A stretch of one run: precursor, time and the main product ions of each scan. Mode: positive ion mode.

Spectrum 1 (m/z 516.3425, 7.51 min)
341.305 100
342.306 40
362.345 17
173.022 9
343.311 9
137.139 9
191.182 8
93.076 8
139.073 7
283.261 6
113.104 6
285.281 6
223.217 6
344.332 6
155.011 6
98.987 5
513.326 5
342.770 5
131.089 5
177.100 5
184.067 5
311.276 5
337.217 5
151.109 5
110.109 5
467.273 5
125.009 5
239.125 5

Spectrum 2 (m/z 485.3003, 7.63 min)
445.266 100
239.131 16
342.303 13
176.994 12
341.304 11
427.257 10
195.003 8
253.104 6
262.982 6
140.116 6
313.210 6
271.221 6
313.263 6
178.115 5
446.283 5
177.112 5
370.702 5
396.265 5
255.166 5
268.274 5
216.060 5
425.307 4
432.249 4
264.265 4
172.057 4
302.134 4
237.147 4
197.031 4

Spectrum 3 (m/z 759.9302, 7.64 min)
184.074 100
274.091 22
366.140 17
339.290 13
520.508 8
204.090 8
292.099 6
577.516 6
756.540 6
521.508 6
168.066 5
313.270 5
186.079 5
185.075 4
264.268 4
314.276 3
757.544 3
578.522 3

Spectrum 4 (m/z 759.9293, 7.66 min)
184.075 100
274.091 20
366.138 14
292.104 9
520.505 9
204.087 8
577.515 8
339.291 7
756.551 7
313.267 5
185.079 4
168.067 4
275.095 4
186.078 3
578.527 3
367.143 3

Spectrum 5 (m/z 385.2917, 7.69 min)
385.292 100
121.070 11
190.959 9
125.007 8
294.316 6
166.099 6
118.927 6
218.998 6
184.005 5
205.125 5
97.065 5
230.971 5
129.107 4
347.317 4
179.968 4

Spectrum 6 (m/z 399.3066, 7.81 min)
399.307 100
310.307 31
331.218 14
311.191 13
337.199 12
184.075 11
123.084 8
317.266 8
109.106 7
184.143 7
209.079 7
311.305 7
219.218 7
377.257 6
397.273 6
335.170 6
143.074 6
354.191 6
256.266 5
250.138 5
327.094 5

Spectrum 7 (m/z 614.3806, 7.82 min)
264.269 100
138.056 79
520.508 78
168.068 65
204.087 43
502.496 27
366.137 23
265.270 22
521.504 22
415.253 22
186.078 19
126.058 19
133.087 17
139.063 13
282.279 13
144.065 7
205.089 7
522.504 7
187.084 7
177.114 6
266.276 6
490.500 6
504.500 6
504.533 5
204.142 5
489.334 5
264.313 5
277.257 5

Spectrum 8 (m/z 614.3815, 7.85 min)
264.268 100
520.507 84
138.058 84
168.067 63
186.076 52
366.139 44
204.090 36
126.059 32
521.505 27
265.271 23
502.497 22
139.057 22
115.045 13
522.513 13
133.091 11
127.042 10
247.241 9
503.496 9
367.142 9
415.247 8
505.510 8
356.206 8
282.276 8
82.075 8
141.130 7
256.265 7
170.072 6
187.084 6

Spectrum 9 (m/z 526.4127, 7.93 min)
312.288 100
255.231 68
341.303 52
123.122 25
313.318 14
109.105 14
313.289 12
354.296 11
95.091 11
100.993 11
329.166 11
366.251 11
406.291 10
342.313 10
314.293 9
223.092 9
133.085 9
338.301 9
338.329 9
285.277 9
242.037 8
344.303 8
368.359 8
102.096 8
359.282 8
89.048 8
512.264 8
98.987 7

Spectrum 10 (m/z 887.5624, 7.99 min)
627.534 100
283.016 47
341.301 38
628.539 32
184.073 32
629.553 19
626.509 14
342.307 14
487.290 11
267.281 10
395.312 9
397.234 9
531.254 8
343.316 8
269.226 8
287.240 8
885.553 6
630.553 6
347.297 6
83.099 6
611.541 6
339.305 6
603.548 6
337.304 5
378.233 5
625.566 5
145.106 5
625.523 5

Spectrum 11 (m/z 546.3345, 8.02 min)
375.171 100
431.232 35
319.107 20
487.299 17
376.173 16
432.240 9
393.175 6
320.109 5
263.047 4
488.296 4

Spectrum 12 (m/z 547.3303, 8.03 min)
375.170 100
376.174 33
319.107 28
431.231 20
263.050 9
432.234 6
509.275 6
488.294 6
487.305 5
320.107 4
184.075 4
337.116 3

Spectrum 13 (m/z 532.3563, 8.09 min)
375.174 100
185.120 80
376.171 79
109.071 67
395.346 64
515.447 59
259.250 56
431.239 55
152.152 53
365.246 53
393.341 53
293.015 52
321.116 52
329.161 48
233.229 47
123.042 46
198.003 45
264.268 45
319.109 45
357.235 44
149.095 43
491.367 42
123.086 42
347.242 41
325.166 40
320.995 36
269.139 36

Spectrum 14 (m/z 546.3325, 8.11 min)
375.171 100
431.230 43
319.108 40
376.173 28
487.290 16
263.046 13
432.235 8
320.110 7
373.368 7
372.359 6
390.370 6
488.291 6
532.271 5
544.377 5
296.120 4
393.170 4
173.102 4
277.116 4
207.097 4
79.064 4
441.356 4
319.177 4
134.092 3
218.088 3
121.101 3
184.073 3
543.296 3
162.040 3

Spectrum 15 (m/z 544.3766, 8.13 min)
375.170 100
319.112 45
431.236 16
263.046 14
376.177 10
372.366 8
523.529 7
133.093 6
432.231 6
146.984 6
361.199 6
390.375 6
340.330 6
237.180 5
121.069 5
161.099 5
339.128 4
337.135 4
207.181 4
235.137 4
225.149 4
182.128 4
391.765 4
477.255 4
257.264 4
267.282 4
277.111 4
522.507 4

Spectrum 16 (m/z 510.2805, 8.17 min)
510.282 100
453.216 35
454.221 12
397.148 4
455.224 3
205.034 3
124.087 3
244.225 3
210.118 3
245.124 3
472.217 3
399.229 3
427.315 3
333.168 2
393.115 2
454.348 2
427.397 2
99.081 2
421.194 2
247.099 2
378.185 2
149.134 2
255.044 2
213.141 2
248.208 2
151.085 2
508.237 2
273.169 2

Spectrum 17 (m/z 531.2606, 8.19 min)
531.259 100
319.103 12
211.095 11
131.082 9
238.109 9
163.112 9
431.201 8
189.005 7
313.214 7
478.192 6
488.262 6
274.001 6
279.200 6
325.125 5
529.356 5
432.228 5
339.964 5
403.356 5

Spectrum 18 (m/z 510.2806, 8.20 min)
510.279 100
453.207 36
454.225 26
145.053 24
385.164 24
337.246 21
219.197 20
111.048 20
335.164 17
168.064 16
193.088 16
112.089 16
339.332 16
396.267 15
397.154 15
463.220 15
81.072 14
224.203 14
306.121 14
329.168 14
369.342 13
379.133 13
104.111 13
163.071 13
377.346 13
348.050 12
504.948 12
209.077 12

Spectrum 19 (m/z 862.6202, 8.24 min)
603.529 100
184.075 78
605.547 31
520.473 26
601.518 25
604.541 17
264.265 16
521.468 13
239.235 12
606.551 12
283.021 11
313.267 10
600.500 10
265.265 9
123.114 9
204.083 9
502.345 8
387.289 8
844.572 8
599.472 8
792.582 8
601.581 8
860.610 7
135.121 7
681.593 7
507.455 7
362.227 7
208.003 7

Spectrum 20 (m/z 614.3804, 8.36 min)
138.057 100
264.268 97
168.067 70
204.088 53
520.505 48
612.410 37
186.078 27
366.139 22
265.271 22
521.513 22
502.496 21
504.503 15
490.499 11
503.497 10
139.058 10
311.147 8
104.107 7
99.047 7
522.509 7
169.075 7
187.077 7
98.063 7
282.284 6
281.136 5
252.271 5
144.071 5
505.511 5
367.142 5

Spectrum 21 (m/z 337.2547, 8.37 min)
224.126 100
195.090 20
194.076 14
225.130 14
337.258 13
281.132 10
165.092 7
152.105 7
164.103 7
91.062 6
136.040 6
109.105 6
225.091 6
260.135 6
143.086 5

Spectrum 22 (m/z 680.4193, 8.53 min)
680.415 100
184.072 99
495.399 11
324.187 10
268.129 9
437.175 8
188.114 7
419.258 7
184.104 6
677.270 6
145.134 6
325.188 6
297.240 6
607.392 6
109.099 5
620.493 5
238.159 5
176.114 5
229.135 5
187.117 5
538.522 5
312.150 5
367.121 5
401.227 5
197.081 5
632.116 5
47.035 5
421.274 5

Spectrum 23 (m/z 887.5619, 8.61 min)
627.533 100
184.074 87
341.306 28
629.547 24
628.536 22
283.016 14
625.524 12
605.562 11
134.077 9
771.596 8
770.630 8
887.557 8
184.188 7
119.090 7
361.270 6
265.257 6
175.151 6
271.235 6
136.079 6
626.510 6
461.239 6
268.273 6
393.295 6
172.109 5
885.741 5
238.084 5
742.576 5
385.264 5

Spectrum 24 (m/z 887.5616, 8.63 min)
627.531 100
184.074 62
341.307 46
628.540 41
625.519 27
283.014 25
629.543 19
342.316 17
203.184 10
831.486 9
363.211 8
630.544 8
325.209 8
361.277 7
119.088 7
191.188 7
105.076 7
267.272 7
612.538 7
884.753 7
515.307 7
504.317 6
705.575 6
885.526 6
772.571 6
244.216 6
832.615 6
361.196 6

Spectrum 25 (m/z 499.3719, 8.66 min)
236.128 100
208.136 91
181.121 78
254.146 69
234.113 44
163.112 32
179.107 25
235.140 25
191.122 25
121.088 25
339.288 23
123.088 22
207.120 22
361.259 20
203.110 20
361.294 19
390.183 19
497.248 19
156.990 17
237.136 17
209.133 16
216.093 16
465.329 16
310.208 15
190.128 14
255.137 14
216.119 14
150.129 13

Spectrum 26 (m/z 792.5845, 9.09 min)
184.074 100
605.549 25
606.554 11
733.515 6
792.588 6
185.077 4
735.530 4
146.984 3

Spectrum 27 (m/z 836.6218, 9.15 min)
184.074 100
361.271 14
695.638 10
363.288 9
651.531 9
696.629 6
361.302 6
389.300 6
655.563 5
834.629 5
577.520 5
653.549 5
262.048 5
362.271 4
694.624 4
207.997 4
359.266 4
475.368 3
185.075 3
364.287 3
834.584 3
832.602 3
125.001 3
652.525 3

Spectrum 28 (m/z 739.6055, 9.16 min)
381.297 100
184.074 34
382.299 21

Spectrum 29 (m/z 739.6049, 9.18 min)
184.074 100
381.296 17
185.078 12
186.079 6
683.494 5
382.301 5
681.489 4
599.497 4

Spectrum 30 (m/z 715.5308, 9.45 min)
184.075 100
577.518 5

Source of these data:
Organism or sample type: Homo sapiens
Instrument: maXis
Clinical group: cystic fibrosis
Extract: ethyl acetate and methanol
Material: sputum
Method: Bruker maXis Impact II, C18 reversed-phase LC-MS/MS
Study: Longitudinal CF Sputum Samples
